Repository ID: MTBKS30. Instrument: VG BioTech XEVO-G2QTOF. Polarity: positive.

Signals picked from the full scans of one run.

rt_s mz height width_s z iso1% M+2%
5 142.958 2.4e2 1 - - -
5 147.932 1.2e2 2 - - -
5 107.949 1.2e2 2 - - -
6 159.973 2.2e2 1 - - -
6 154.968 1.2e2 2 - - -
7 169.975 1.3e2 3 - - -
8 182.979 2.3e2 4 - - -
9 143.958 3.2e2 7 - - -
9 171.993 2.2e2 6 - - -
10 97.968 1.9e2 3 - - -
12 140.998 1.2e2 3 - - -
13 113.964 4.2e2 10 - - -
13 156.968 1.7e2 2 - - -
13 142.963 1.6e2 2 - - -
13 154.965 1.5e2 3 - - -
13 146.937 1.4e2 3 - - -
14 117.932 1.5e2 1 - - -
14 135.948 3.6e2 8 - - -
14 96.959 1.4e2 5 - - -
14 161.969 1.6e2 5 - - -
15 156.965 1.6e2 3 - - -
16 135.941 1.8e2 2 - - -
16 199.992 1.4e2 2 - - -
16 107.952 1.4e2 4 - - -
16 184.990 2.2e2 2 - - -
17 182.990 3.2e2 3 - - -
17 118.942 2.8e2 13 - - -
17 182.978 1.9e2 2 - - -
17 154.990 1.4e2 3 - - -
17 159.965 3.1e2 2 - - -
17 143.959 2.7e2 6 - - -
18 96.959 2.0e2 1 - - -
18 184.980 1.6e2 1 - - -
18 145.927 2.0e2 1 - - -
19 117.936 2.3e2 3 - - -
19 153.128 1.3e2 6 - - -
19 169.980 1.2e2 3 - - -
19 159.970 2.4e2 4 - - -
19 171.990 1.9e2 1 - - -
19 145.954 1.2e2 2 - - -
19 169.976 1.7e2 5 - - -
21 139.962 2.9e2 2 - - -
21 113.962 4.4e2 6 - - -
21 97.971 1.4e2 4 - - -
21 159.959 1.4e2 5 - - -
22 159.967 3.2e2 5 - - -
22 163.939 2.7e2 4 - - -
22 143.954 2.3e2 3 - - -
22 145.930 1.4e2 3 - - -
23 117.934 2.2e2 2 - - -
23 113.964 3.4e2 6 - - -
23 97.965 1.5e2 4 - - -
25 142.961 2.0e2 2 - - -
25 107.951 1.4e2 5 - - -
25 184.984 2.1e2 4 - - -
26 182.963 1.4e2 4 - - -
26 136.952 1.2e2 2 - - -
27 118.941 2.6e2 7 - - -
27 159.970 2.0e2 4 - - -
27 171.992 1.7e2 1 - - -
27 117.934 1.8e2 6 - - -
27 143.957 3.4e2 4 - - -
28 128.950 4.5e2 13 - - -
28 142.958 1.5e2 4 - - -
31 135.944 4.5e2 6 - - -
31 159.964 3.3e2 5 - - -
31 186.982 1.7e2 3 - - -
31 107.949 1.6e2 5 - - -
31 107.952 1.8e2 4 - - -
32 118.944 2.5e2 2 - - -
32 117.932 1.5e2 9 - - -
32 142.961 1.4e2 5 - - -
33 171.990 1.8e2 3 - - -
33 156.965 1.7e2 16 - - -
33 145.931 1.7e2 4 - - -
33 143.962 2.4e2 2 - - -
34 182.983 4.7e2 6 - - -
35 161.970 1.5e2 2 - - -
35 107.947 1.2e2 2 - - -
35 118.942 2.6e2 3 - - -
35 171.994 1.7e2 2 - - -
36 169.978 1.3e2 2 - - -
36 128.950 5.5e2 16 - - -
37 159.966 3.3e2 5 - - -
37 107.951 1.6e2 4 - - -
38 142.955 1.5e2 5 - - -
39 143.958 2.6e2 14 - - -
39 96.961 2.3e2 3 - - -
39 145.928 2.0e2 6 - - -
39 111.021 1.5e2 3 - - -
40 149.927 1.2e2 3 - - -
40 135.946 4.8e2 6 - - -
40 171.993 2.1e2 5 - - -
40 139.963 2.0e2 6 - - -
40 97.970 1.4e2 2 - - -
41 143.962 2.7e2 4 - - -
41 184.984 2.2e2 6 - - -
41 107.949 1.3e2 5 - - -
41 145.956 1.2e2 6 - - -
41 163.941 3.4e2 5 - - -
41 156.966 1.3e2 2 - - -
41 118.940 2.6e2 6 - - -
43 232.923 1.3e2 4 - - -
44 73.531 5.1e2 4 - - -
44 87.994 3.6e2 5 - - -
44 157.014 3.3e2 4 - - -
44 107.001 2.8e2 4 - - -
44 158.013 2.6e2 4 - - -
44 244.947 1.8e2 3 - - -
45 82.537 3.4e2 5 - - -
45 100.025 2.6e2 3 - - -
45 240.918 1.9e2 3 - - -
51 140.069 3.0e2 3 - - -
53 132.065 3.6e2 8 - - -
53 163.064 2.2e2 11 - - -
56 134.082 6.6e2 7 - - -
57 261.036 7.8e2 11 - - -
57 145.049 7.0e2 7 - - -
57 543.134 6.7e2 8 - - -
57 69.034 6.6e2 6 - - -
57 85.027 5.7e2 10 - - -
57 121.027 3.3e2 6 - - -
57 115.037 3.2e2 11 - - -
57 338.149 2.4e2 11 - - -
58 160.132 7.9e2 4 - - -
58 144.102 7.7e2 6 - - -
58 174.075 7.7e2 6 - - -
58 444.164 7.4e2 4 - - -
58 83.033 4.0e2 4 - - -
58 114.055 3.3e2 6 - - -
58 228.088 2.3e2 8 - - -
58 495.065 2.2e2 7 - - -
59 726.162 3.7e2 4 - - -
59 72.080 3.6e2 3 - - -
59 160.104 3.5e2 5 - - -
59 426.041 1.5e2 8 - - -
60 277.030 4.0e2 5 - - -
60 405.007 3.4e2 11 - - -
60 605.013 2.9e2 8 - - -
60 426.166 2.7e2 4 - - -
60 578.110 2.5e2 7 - - -
60 192.051 1.3e2 11 - - -
61 130.122 5.5e2 9 - - -
61 472.226 4.0e2 7 - - -
63 133.049 2.5e2 7 - - -
63 361.052 2.4e2 9 - - -
64 175.022 1.6e2 6 - - -
65 405.016 2.4e2 10 - - -
65 147.074 1.9e2 11 - - -
65 204.085 1.6e2 6 - - -
65 139.042 1.6e2 7 - - -
65 301.056 1.4e2 4 - - -
66 189.038 4.8e2 14 - - -
66 157.012 4.1e2 10 - - -
66 277.973 1.5e2 3 - - -
66 301.043 1.3e2 7 - - -
66 131.034 1.3e2 6 - - -
66 412.986 1.3e2 4 - - -
66 230.991 1.3e2 6 - - -
66 184.076 1.2e2 4 - - -
66 523.193 1.7e2 3 - - -
66 129.052 1.5e2 2 - - -
66 277.938 1.3e2 3 - - -
67 129.015 2.9e2 7 - - -
67 174.039 2.7e2 3 - - -
67 130.964 2.3e2 6 - - -
67 347.140 2.2e2 3 - - -
67 305.971 2.1e2 7 - - -
67 161.043 1.5e2 16 - - -
68 442.159 4.2e2 4 - - -
68 323.980 2.2e2 9 - - -
68 111.046 1.4e2 4 - - -
68 233.985 1.4e2 14 - - -
68 486.247 1.3e2 6 - - -
68 141.960 2.9e2 3 - - -
68 233.978 2.5e2 3 - - -
68 128.033 1.5e2 4 - - -
69 302.075 2.9e2 5 - - -
70 305.963 1.3e2 5 - - -
71 72.081 2.1e2 4 - - -
72 148.057 2.0e2 4 - - -
72 174.077 2.9e2 5 - - -
72 114.970 1.8e2 4 - - -
73 152.055 4.4e2 5 - - -
73 130.056 1.2e2 6 - - -
73 263.018 4.7e2 2 - - -
73 202.950 4.4e2 6 - - -
73 158.961 4.1e2 8 - - -
73 139.040 2.1e2 3 - - -
73 173.128 1.4e2 4 - - -
73 148.065 1.4e2 2 - - -
74 215.135 2.3e2 3 - - -
74 82.030 2.1e2 3 - - -
74 146.093 3.3e2 3 - - -
74 148.060 2.5e2 13 - - -
74 146.082 3.5e2 2 - - -
74 381.082 3.4e2 3 - - -
74 128.950 2.3e2 4 - - -
74 217.949 1.4e2 2 - - -
75 144.102 7.7e2 2 - - -
75 189.038 3.4e2 2 - - -
75 130.964 3.0e2 3 - - -
75 238.094 2.9e2 2 - - -
75 175.021 1.3e2 4 - - -
76 141.960 2.6e2 5 - - -
76 98.986 2.1e2 4 - - -
76 143.036 1.9e2 3 - - -
76 381.079 1.6e2 10 - - -
76 353.175 4.6e2 2 - - -
76 166.084 2.4e2 3 - - -
76 101.023 2.2e2 2 - - -
76 130.968 1.8e2 6 - - -
77 160.059 6.2e2 4 - - -
77 172.065 1.7e2 3 - - -
77 337.076 1.5e2 2 - - -
77 166.088 2.7e2 6 - - -
77 335.943 1.4e2 8 - - -
78 160.133 5.1e2 6 - - -
78 203.049 1.7e2 11 - - -
78 381.071 1.6e2 15 - - -
78 230.996 1.6e2 7 - - -
81 150.058 7.6e2 6 - - -
81 424.148 6.4e2 7 - - -
81 325.102 5.8e2 5 - - -
81 577.083 2.5e2 5 - - -
81 443.146 2.1e2 8 - - -
81 405.009 1.7e2 5 - - -
81 579.101 1.3e2 12 - - -
82 133.031 2.2e2 8 - - -
82 496.083 1.8e2 7 - - -
83 578.107 6.2e2 6 - - -
83 495.079 3.0e2 8 - - -
83 231.095 2.8e2 10 - - -
83 120.066 2.1e2 6 - - -
83 202.948 1.4e2 6 - - -
84 206.102 1.3e2 4 - - -
84 228.079 1.2e2 9 - - -
84 102.054 6.3e2 12 - - -
84 581.124 4.4e2 3 - - -
84 323.984 2.8e2 5 - - -
84 116.068 2.8e2 7 - - -
84 229.157 1.9e2 9 - - -
84 309.167 1.4e2 8 - - -
84 414.052 1.3e2 18 - - -
85 497.076 5.2e2 7 - - -
85 167.082 3.8e2 5 - - -
85 294.002 2.4e2 4 - - -
85 309.173 1.9e2 5 - - -
85 385.105 1.6e2 4 - - -
85 527.205 7.1e2 7 - - -
85 580.120 6.8e2 8 - - -
85 773.161 2.4e2 6 - - -
85 269.145 2.4e2 9 - - -
85 414.037 1.9e2 6 - - -
85 147.079 1.8e2 5 - - -
85 286.086 1.7e2 8 - - -
85 445.181 1.4e2 6 - - -
85 145.052 1.4e2 10 - - -
86 137.045 3.6e2 8 - - -
86 162.075 3.5e2 16 - - -
86 116.071 3.2e2 10 - - -
86 233.983 2.9e2 9 - - -
86 85.027 2.3e2 7 - - -
86 498.088 2.2e2 8 - - -
86 581.140 2.1e2 7 - - -
88 130.122 4.9e2 10 - - -
88 382.019 3.3e2 11 - - -
88 111.007 2.9e2 13 - - -
88 228.087 1.4e2 10 - - -
89 426.012 2.6e2 7 - - -
89 170.079 1.3e2 13 - - -
90 157.012 4.8e2 9 - - -
90 437.971 2.7e2 4 - - -
90 230.986 2.2e2 4 - - -
90 291.949 1.2e2 8 - - -
91 425.999 2.4e2 9 - - -
91 146.081 3.4e2 10 - - -
91 102.057 3.1e2 5 - - -
91 206.008 2.6e2 8 - - -
91 147.030 2.5e2 11 - - -
91 170.083 2.4e2 5 - - -
91 120.063 2.1e2 7 - - -
91 189.096 2.1e2 8 - - -
91 158.044 1.4e2 5 - - -
92 147.025 2.2e2 7 - - -
92 130.965 2.0e2 7 - - -
93 206.012 2.4e2 5 - - -
93 166.073 1.6e2 5 - - -
93 233.980 4.7e2 6 - - -
96 142.084 3.9e2 6 - - -
96 428.035 2.5e2 6 - - -
96 190.070 2.1e2 4 - - -
96 344.087 1.4e2 9 - - -
96 130.050 5.9e2 14 - - -
96 664.111 3.6e2 7 - - -
96 161.109 2.0e2 4 - - -
97 146.127 1.4e2 7 - - -
98 111.076 1.8e2 3 - - -
98 141.957 5.8e2 6 - - -
98 381.081 1.5e2 4 - - -
98 244.075 1.2e2 3 - - -
98 111.081 2.4e2 2 - - -
98 186.956 1.5e2 4 - - -
99 139.005 2.9e2 2 - - -
99 202.954 2.2e2 10 - - -
99 98.984 1.9e2 8 - - -
99 202.949 3.1e2 4 - - -
99 153.040 6.7e2 7 - - -
99 277.066 1.5e2 2 - - -
99 335.934 1.5e2 2 - - -
100 147.028 1.9e2 2 - - -
100 143.958 2.1e2 3 - - -
100 131.124 1.2e2 4 - - -
100 381.214 2.7e2 4 - - -
100 138.998 2.2e2 4 - - -
100 143.033 1.3e2 1 - - -
101 159.029 1.3e2 4 - - -
101 130.967 3.9e2 7 - - -
101 160.105 1.7e2 1 - - -
101 182.077 2.4e2 3 - - -
101 127.040 1.8e2 3 - - -
102 128.950 3.5e2 4 - - -
103 202.950 4.5e2 4 - - -
103 319.218 5.3e2 4 - - -
103 84.046 2.9e2 5 - - -
103 190.068 2.4e2 3 - - -
103 82.028 1.3e2 4 - - -
105 244.082 6.8e2 3 - - -
105 111.080 4.2e2 3 - - -
105 246.094 3.6e2 6 - - -
105 262.093 3.1e2 4 - - -
105 84.044 2.4e2 7 - - -
105 144.134 1.7e2 3 - - -
105 101.023 5.8e2 6 - - -
105 424.141 2.3e2 5 - - -
105 206.012 2.2e2 6 - - -
105 373.234 1.4e2 5 - - -
105 219.048 1.2e2 7 - - -
106 159.029 2.1e2 5 - - -
106 100.039 1.7e2 5 - - -
106 158.046 1.3e2 4 - - -
106 136.075 6.3e2 6 - - -
106 228.123 3.4e2 7 - - -
106 401.191 3.0e2 6 - - -
106 123.045 1.9e2 4 - - -
106 113.963 1.9e2 10 - - -
107 221.093 6.9e2 4 - - -
107 188.056 3.2e2 8 - - -
107 175.088 3.0e2 4 - - -
107 304.167 1.2e2 5 - - -
108 176.091 5.1e2 7 - - -
108 498.192 4.7e2 4 1 27 -
108 103.054 3.0e2 4 - - -
108 420.216 2.8e2 5 - - -
108 561.231 2.7e2 4 - - -
108 418.207 2.6e2 2 - - -
108 374.146 2.5e2 4 - - -
108 328.125 2.0e2 5 - - -
108 156.043 1.8e2 4 - - -
109 166.071 6.9e2 4 - - -
109 93.069 5.2e2 5 - - -
109 278.123 3.4e2 8 - - -
109 141.961 2.9e2 4 - - -
109 480.196 2.9e2 3 - - -
109 307.082 1.9e2 7 - - -
109 498.201 5.8e2 4 - - -
109 415.209 5.7e2 6 - - -
109 142.049 5.5e2 8 - - -
109 352.132 3.4e2 7 - - -
109 174.125 2.8e2 6 - - -
109 484.220 2.8e2 4 - - -
109 130.089 1.8e2 6 - - -
109 98.060 1.5e2 7 - - -
109 195.115 1.4e2 5 - - -
110 352.143 3.4e2 4 - - -
110 130.086 2.0e2 7 - - -
113 167.070 3.1e2 4 - - -
113 259.075 2.7e2 5 - - -
113 136.060 1.9e2 6 - - -
113 110.019 1.7e2 4 - - -
113 169.097 1.5e2 6 - - -
113 145.048 1.4e2 4 - - -
113 130.959 1.3e2 6 - - -
113 206.103 7.8e2 5 - - -
113 188.126 3.4e2 2 - - -
113 128.106 3.2e2 10 - - -
113 84.044 2.8e2 4 - - -
114 212.090 2.5e2 2 - - -
114 129.018 1.8e2 8 - - -
114 98.983 1.4e2 5 - - -
114 431.197 1.4e2 3 - - -
114 152.057 6.3e2 4 - - -
114 161.043 4.5e2 4 - - -
114 189.039 4.3e2 3 - - -
114 200.128 3.4e2 3 - - -
114 269.150 2.3e2 5 - - -
114 157.013 1.7e2 7 - - -
114 305.964 1.5e2 7 - - -
114 405.095 1.5e2 3 - - -
115 171.065 6.5e2 3 - - -
